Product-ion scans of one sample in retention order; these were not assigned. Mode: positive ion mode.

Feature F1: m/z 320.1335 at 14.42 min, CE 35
strong (>30%): 158.045 302.111
weak (<5%): 116.103 140.181 201.098 273.915 284.293

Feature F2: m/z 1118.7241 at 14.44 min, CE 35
strong (>30%): 885.700

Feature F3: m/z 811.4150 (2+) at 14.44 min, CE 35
strong (>30%): 680.079 736.584
medium (5-30%): 666.083 680.841 722.636 727.598 737.445 787.822 788.568 793.193 794.001 801.746 1065.663 1164.533 1165.614 1221.663
weak (<5%): 994.356 1222.621

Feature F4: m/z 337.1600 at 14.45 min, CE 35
strong (>30%): 158.102
medium (5-30%): 319.053 319.829

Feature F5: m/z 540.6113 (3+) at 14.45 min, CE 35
strong (>30%): 491.327 736.388
medium (5-30%): 195.412 229.975 287.258 332.232 349.157 360.868 379.240 397.215 443.058 452.388 494.396 499.009 500.049 523.058 784.646 1221.989

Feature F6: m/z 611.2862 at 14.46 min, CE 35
strong (>30%): 397.335 398.311 448.236 449.201 578.268
medium (5-30%): 195.121 196.236 365.278 366.250 368.304 369.187 399.251 436.220 437.201 450.193 579.327
weak (<5%): 236.188 593.260

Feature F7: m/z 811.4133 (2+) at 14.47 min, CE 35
strong (>30%): 680.130 736.585
medium (5-30%): 666.125 680.861 722.858 737.503 788.158 793.232 793.879 1065.439 1164.502 1165.542 1221.682
weak (<5%): 666.974 802.070 994.473 1066.524 1222.593

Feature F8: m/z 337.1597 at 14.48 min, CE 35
strong (>30%): 158.110
medium (5-30%): 290.888 314.041 318.684 328.305
weak (<5%): 211.136 281.320 292.044 320.659 325.735 327.666

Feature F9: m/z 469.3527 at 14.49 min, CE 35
strong (>30%): 440.285 451.234 452.118 460.396
medium (5-30%): 157.838 249.065 283.215 289.143 295.281 307.323 371.117 372.022 384.325 388.113 397.290 400.664 441.725 443.407

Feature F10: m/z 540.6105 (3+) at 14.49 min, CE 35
strong (>30%): 204.343 283.645 425.270 440.869 443.156 491.133 494.459 727.773 736.641
medium (5-30%): 291.396 312.212 335.718 391.154 393.361 426.319 471.498 512.626 936.484

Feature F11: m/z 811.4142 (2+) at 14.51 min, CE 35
strong (>30%): 680.138 736.336 737.056
medium (5-30%): 666.122 680.974 722.710 727.702 788.204 788.952 793.387 794.074 801.971 1065.460 1066.562 1164.540 1165.587 1221.629 1222.575

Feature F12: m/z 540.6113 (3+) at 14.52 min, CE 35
strong (>30%): 736.294
medium (5-30%): 378.932 414.058 451.260 505.907 509.587 518.405 524.784 531.346 736.997 1053.442
weak (<5%): 344.293 410.379 460.951 464.634 491.027 496.428 523.594

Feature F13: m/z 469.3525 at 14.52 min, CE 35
strong (>30%): 276.932 451.228
medium (5-30%): 160.939 244.246 330.163 333.227 349.104 363.405 389.136 389.963 391.292 409.715 420.830 422.804 426.863 451.939 454.417 460.833

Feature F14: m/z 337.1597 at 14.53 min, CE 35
strong (>30%): 158.130 319.098
medium (5-30%): 166.158 172.163 291.172 304.986 319.934 322.160
weak (<5%): 208.185 221.059

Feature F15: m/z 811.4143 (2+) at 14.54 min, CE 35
strong (>30%): 680.259 736.709 737.442
medium (5-30%): 666.337 681.067 722.824 723.620 727.946 788.298 788.982 793.860 1066.523 1164.510 1165.548 1166.690 1221.588 1222.627
weak (<5%): 1065.469

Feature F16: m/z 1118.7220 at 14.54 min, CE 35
strong (>30%): 1060.465

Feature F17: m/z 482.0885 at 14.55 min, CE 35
strong (>30%): 320.246 463.961
medium (5-30%): 147.167 159.127 223.125 254.266 256.848 285.073 298.861 319.281 380.170 384.127 385.033 419.121 420.293 441.256 445.191 465.047

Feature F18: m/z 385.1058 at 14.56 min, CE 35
strong (>30%): 222.995
medium (5-30%): 367.076
weak (<5%): 352.155

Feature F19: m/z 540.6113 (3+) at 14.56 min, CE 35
strong (>30%): 411.125 441.861 736.312
medium (5-30%): 175.042 215.114 302.272 358.568 377.914 383.131 421.365 450.458 466.028 491.421 509.719 511.272 707.963 812.386 1221.599

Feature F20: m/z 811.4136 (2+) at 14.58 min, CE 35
strong (>30%): 680.090 736.599
medium (5-30%): 665.810 666.515 680.968 722.433 723.149 727.983 737.459 788.098 788.972 793.502 1065.448 1164.545 1165.611 1221.596
weak (<5%): 801.768 1222.636

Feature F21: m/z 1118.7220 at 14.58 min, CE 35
strong (>30%): 1004.349

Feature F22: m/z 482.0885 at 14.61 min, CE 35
strong (>30%): 320.242 384.785 464.371 465.281
medium (5-30%): 166.129 206.931 253.096 254.240 296.222 318.258 319.147 360.374 367.195 377.133 412.053 440.980 445.107 463.217

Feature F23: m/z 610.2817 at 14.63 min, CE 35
strong (>30%): 397.228 398.229 448.203
medium (5-30%): 195.099 236.170 365.204 368.174 436.111 449.246 577.288 578.332
weak (<5%): 366.219 369.269 434.202 437.311 591.141 592.244

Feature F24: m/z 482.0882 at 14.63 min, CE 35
strong (>30%): 320.247 428.142 464.092 464.994
medium (5-30%): 184.177 213.162 235.266 244.115 283.266 294.119 310.179 315.975 349.243 351.035 384.793 404.202 436.038 476.433

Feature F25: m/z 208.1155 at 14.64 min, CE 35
strong (>30%): 152.163 167.024 185.023 190.027
medium (5-30%): 89.105 90.093 133.141 134.180 138.148 146.144 149.109 162.127 180.145 188.099 191.176
weak (<5%): 128.145 173.099

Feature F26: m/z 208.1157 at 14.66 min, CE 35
strong (>30%): 167.022 190.190
medium (5-30%): 133.161 146.116 149.182 180.204 184.979 188.069 191.138
weak (<5%): 136.019 163.201

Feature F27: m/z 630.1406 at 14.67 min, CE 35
strong (>30%): 384.997 428.213 464.700 467.951 485.724 583.975 599.300 611.761 612.371
medium (5-30%): 223.069 268.088 296.976 382.194 404.670 418.307 506.288 517.040 608.997

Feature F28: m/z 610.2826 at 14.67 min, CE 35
strong (>30%): 397.231 448.261
medium (5-30%): 195.132 236.176 365.257 368.276 398.227 436.236 449.292 577.291 578.323
weak (<5%): 366.247 437.270

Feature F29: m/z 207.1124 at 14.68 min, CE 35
strong (>30%): 133.164 145.099 151.176
medium (5-30%): 188.966 190.043

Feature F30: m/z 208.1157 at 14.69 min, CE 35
strong (>30%): 151.177 166.976 190.068
medium (5-30%): 133.084 134.162 145.161 146.169 147.171 149.143 162.114 180.100 184.947 188.079 191.007
weak (<5%): 108.975

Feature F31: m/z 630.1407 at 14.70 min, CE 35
strong (>30%): 330.253 384.905 409.115 415.415 436.243 464.898 466.379 523.547 528.317 549.579 583.660 603.858 611.129
medium (5-30%): 462.891 468.257 538.765 570.104 612.220

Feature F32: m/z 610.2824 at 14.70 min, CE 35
strong (>30%): 397.305 448.223
medium (5-30%): 195.125 236.155 365.262 368.192 398.302 436.142 449.296 577.274 578.322
weak (<5%): 366.293 434.289 437.296 592.255

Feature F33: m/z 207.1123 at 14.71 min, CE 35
strong (>30%): 133.103 151.172
medium (5-30%): 145.161 189.021 190.156

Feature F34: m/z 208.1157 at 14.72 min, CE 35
strong (>30%): 152.169 167.090 185.036 190.155
medium (5-30%): 133.014 138.184 145.137 151.136 162.179 180.020 188.004 191.155
weak (<5%): 164.049

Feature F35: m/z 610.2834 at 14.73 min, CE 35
strong (>30%): 397.281 448.276
medium (5-30%): 195.181 236.142 365.268 368.175 398.285 436.174 449.237 577.294 578.283
weak (<5%): 366.305 437.263 592.242

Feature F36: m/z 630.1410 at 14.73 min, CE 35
strong (>30%): 297.345 489.325 579.941 598.610 611.165
medium (5-30%): 267.053 303.122 385.114 388.322 394.411 426.293 444.459 446.867 501.273 507.315 550.126 563.586 609.425

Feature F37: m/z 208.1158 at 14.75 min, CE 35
strong (>30%): 152.134 166.944 190.083
medium (5-30%): 90.102 133.124 151.126 184.903 191.070
weak (<5%): 89.095 161.903 180.229 193.052

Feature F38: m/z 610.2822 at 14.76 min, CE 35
strong (>30%): 397.280 448.225
medium (5-30%): 195.065 236.157 365.247 368.222 398.327 436.176 449.214 577.266 578.248
weak (<5%): 366.339 434.310 437.298 592.224

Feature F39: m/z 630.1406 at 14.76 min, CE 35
strong (>30%): 465.112 480.180 500.984 550.386 611.663 612.928 618.739
medium (5-30%): 311.028 366.445 384.893 402.019 425.417 451.037 474.396 494.089 497.336 521.334 616.151

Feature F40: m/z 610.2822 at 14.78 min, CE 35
strong (>30%): 397.199 448.207
medium (5-30%): 195.091 236.251 365.237 366.253 368.254 398.228 436.052 449.220 577.276 578.328
weak (<5%): 369.282

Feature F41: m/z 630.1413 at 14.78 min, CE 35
strong (>30%): 244.208 376.025 384.976 464.681 468.177 517.358 549.508 611.520 612.372
medium (5-30%): 195.245 367.139 436.048 449.893 467.062 480.149 486.168 514.200 516.443

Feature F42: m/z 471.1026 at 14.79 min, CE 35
strong (>30%): 342.110 396.118
medium (5-30%): 179.106 256.151 266.988 308.025 325.058 453.193
weak (<5%): 162.159 245.149 274.197

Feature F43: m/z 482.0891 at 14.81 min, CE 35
strong (>30%): 384.946 464.891
medium (5-30%): 292.120 317.150 337.016 353.076 353.912 367.360 378.260 419.844 423.742 436.457 439.217 464.237
weak (<5%): 261.980 441.045

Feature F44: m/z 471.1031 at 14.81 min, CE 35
strong (>30%): 342.014 396.177
medium (5-30%): 179.094 267.098 278.128 308.070 325.088 453.074
weak (<5%): 158.013 245.180 256.181 273.989 407.083

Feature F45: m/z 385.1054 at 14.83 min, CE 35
strong (>30%): 223.074
medium (5-30%): 146.166 367.066
weak (<5%): 352.144

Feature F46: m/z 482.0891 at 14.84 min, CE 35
strong (>30%): 385.002 464.256 465.086
medium (5-30%): 212.873 256.820 315.293 320.052 336.894 349.966 388.981 396.983 418.314 436.301 446.171 452.663
weak (<5%): 378.817 441.913 454.285

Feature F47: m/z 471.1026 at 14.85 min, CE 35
strong (>30%): 342.018 396.079
medium (5-30%): 179.143 267.052 308.166 324.996 453.216
weak (<5%): 199.135 245.140 256.142 274.203 278.127 407.096

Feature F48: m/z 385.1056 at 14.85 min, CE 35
strong (>30%): 223.048
medium (5-30%): 146.164 367.096
weak (<5%): 352.145

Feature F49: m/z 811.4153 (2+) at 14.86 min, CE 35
strong (>30%): 680.454 736.642
medium (5-30%): 666.071 679.796 722.656 737.438 787.938 788.617 793.185 1065.466 1066.540 1164.579 1165.574 1222.569
weak (<5%): 667.079 727.735 1166.570 1221.555

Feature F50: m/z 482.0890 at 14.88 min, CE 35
strong (>30%): 384.914 464.880
medium (5-30%): 187.222 219.171 310.276 319.257 320.262 332.269 395.662 407.262 418.341 430.348 437.164 448.246 462.926
weak (<5%): 350.347 352.920 425.923

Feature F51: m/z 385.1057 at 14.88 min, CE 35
strong (>30%): 223.165
medium (5-30%): 146.174 367.020
weak (<5%): 352.155

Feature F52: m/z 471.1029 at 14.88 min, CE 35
strong (>30%): 308.139 341.980 396.123
medium (5-30%): 179.089 199.063 267.083 325.213 453.132
weak (<5%): 221.911 256.125 272.129 274.161 278.151 407.059

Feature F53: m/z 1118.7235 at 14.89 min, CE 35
strong (>30%): 956.790

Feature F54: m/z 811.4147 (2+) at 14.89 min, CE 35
strong (>30%): 680.436 736.435 737.087
medium (5-30%): 666.167 679.833 722.804 727.690 787.832 788.526 793.154 793.996 801.839 1065.481 1066.516 1164.587 1165.516 1166.552 1222.520

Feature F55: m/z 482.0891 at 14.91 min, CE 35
strong (>30%): 320.053 337.020 384.911 461.942
medium (5-30%): 215.132 253.925 283.196 352.914 359.172 378.227 394.353 427.817 440.403 445.734 453.082 463.685 465.380 472.880

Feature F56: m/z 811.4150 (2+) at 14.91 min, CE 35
strong (>30%): 680.092 736.325 737.127
medium (5-30%): 666.049 680.955 722.693 727.779 787.830 788.477 793.562 801.746 1065.452 1066.499 1164.503 1165.529 1221.569 1222.566
weak (<5%): 994.423

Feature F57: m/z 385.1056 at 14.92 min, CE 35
strong (>30%): 223.079
medium (5-30%): 146.147 367.052
weak (<5%): 352.140

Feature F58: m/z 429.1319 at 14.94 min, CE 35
strong (>30%): 146.119
medium (5-30%): 307.740

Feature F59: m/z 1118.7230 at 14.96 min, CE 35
strong (>30%): 929.434

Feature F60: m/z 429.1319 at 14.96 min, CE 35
strong (>30%): 146.116
medium (5-30%): 307.788

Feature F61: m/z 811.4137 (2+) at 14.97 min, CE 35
strong (>30%): 680.476 736.621
medium (5-30%): 666.166 679.785 722.723 737.524 788.159 788.961 793.190 793.999 1065.549 1164.539 1165.630 1221.727
weak (<5%): 681.547 728.152 801.980 1066.538

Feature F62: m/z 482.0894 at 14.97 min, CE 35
strong (>30%): 205.215 320.103 336.893 370.203 384.975 463.371 465.125 465.779
medium (5-30%): 253.209 352.199 358.090 359.940 365.695 395.056 397.431 439.064 440.943 464.202

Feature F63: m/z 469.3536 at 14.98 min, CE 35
strong (>30%): 228.113 263.318 281.294 288.303 305.225 310.958 324.048 325.185 346.827 371.230 388.305 396.660 410.079 424.977 433.736 451.133 452.166 459.803

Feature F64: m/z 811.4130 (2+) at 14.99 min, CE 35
strong (>30%): 680.545 736.581
medium (5-30%): 666.081 679.813 722.702 737.428 788.107 793.164 793.998 801.977 1065.507 1066.561 1164.601 1165.559 1221.579
weak (<5%): 727.751 789.001 1222.583

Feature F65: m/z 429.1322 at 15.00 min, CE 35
strong (>30%): 146.084
medium (5-30%): 307.980

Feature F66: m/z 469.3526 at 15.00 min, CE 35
strong (>30%): 157.060 289.114 325.153 347.210 371.651 415.172 426.119 440.451 441.764 450.711 461.016
medium (5-30%): 219.047 278.966 313.959 389.210 431.510 433.440 459.774

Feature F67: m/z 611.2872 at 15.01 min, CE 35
strong (>30%): 397.271 398.258 448.231 449.228
medium (5-30%): 195.103 196.207 236.121 365.247 366.206 368.202 369.224 399.359 436.196 437.135 450.179 578.292 579.224
weak (<5%): 592.279

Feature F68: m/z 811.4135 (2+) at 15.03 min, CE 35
strong (>30%): 680.097 736.655
medium (5-30%): 666.145 681.015 722.735 727.985 737.360 787.945 788.548 793.100 793.904 1065.566 1164.531 1165.547 1221.674 1222.669
weak (<5%): 801.868 1066.587

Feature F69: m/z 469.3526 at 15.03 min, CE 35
strong (>30%): 243.118 288.015 293.240 361.376 371.294 387.929 427.848 431.482 432.972 437.258 441.746 451.151 452.314 459.814
medium (5-30%): 175.111 221.058 309.268 398.260

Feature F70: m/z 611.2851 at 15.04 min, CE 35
strong (>30%): 397.241 398.263 448.186 449.198 578.238
medium (5-30%): 195.175 196.168 236.148 365.210 366.199 368.259 369.236 399.368 436.188 437.178 450.206 579.287 593.280

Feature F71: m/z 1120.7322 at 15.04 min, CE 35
strong (>30%): 879.620 964.408 989.836 1079.512 1093.625
medium (5-30%): 655.372 665.960 747.790 765.322 777.885 858.108 878.080 890.171 970.029 1011.056 1062.172 1077.415 1097.346

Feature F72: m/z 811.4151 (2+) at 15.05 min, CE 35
strong (>30%): 736.586
medium (5-30%): 665.861 666.588 679.785 680.508 722.366 723.038 737.467 788.098 789.000 793.677 801.686 1065.521 1164.585 1165.623 1221.507 1222.552
weak (<5%): 1066.522

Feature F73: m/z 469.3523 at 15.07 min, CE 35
strong (>30%): 307.173 313.263 340.299 407.470 422.788 443.718 445.852 451.076 451.685
medium (5-30%): 201.089 220.771 298.097 299.346 308.874 357.034 360.353 425.291 440.861

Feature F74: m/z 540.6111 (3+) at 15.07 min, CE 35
strong (>30%): 379.206 493.795 736.511
medium (5-30%): 195.133 327.201 334.099 411.369 452.089 472.046 483.342 496.259 497.876 504.197 518.952 522.418 523.294 582.350 809.298

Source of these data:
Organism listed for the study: Brassica oleracea var. capitata
Mass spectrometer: LTQ-FT (Thermo Fisher Scientific)
Sample: organism: Brassica oleracea var. capitata; tissue: leaf; cultivar: Satsukiou
Project: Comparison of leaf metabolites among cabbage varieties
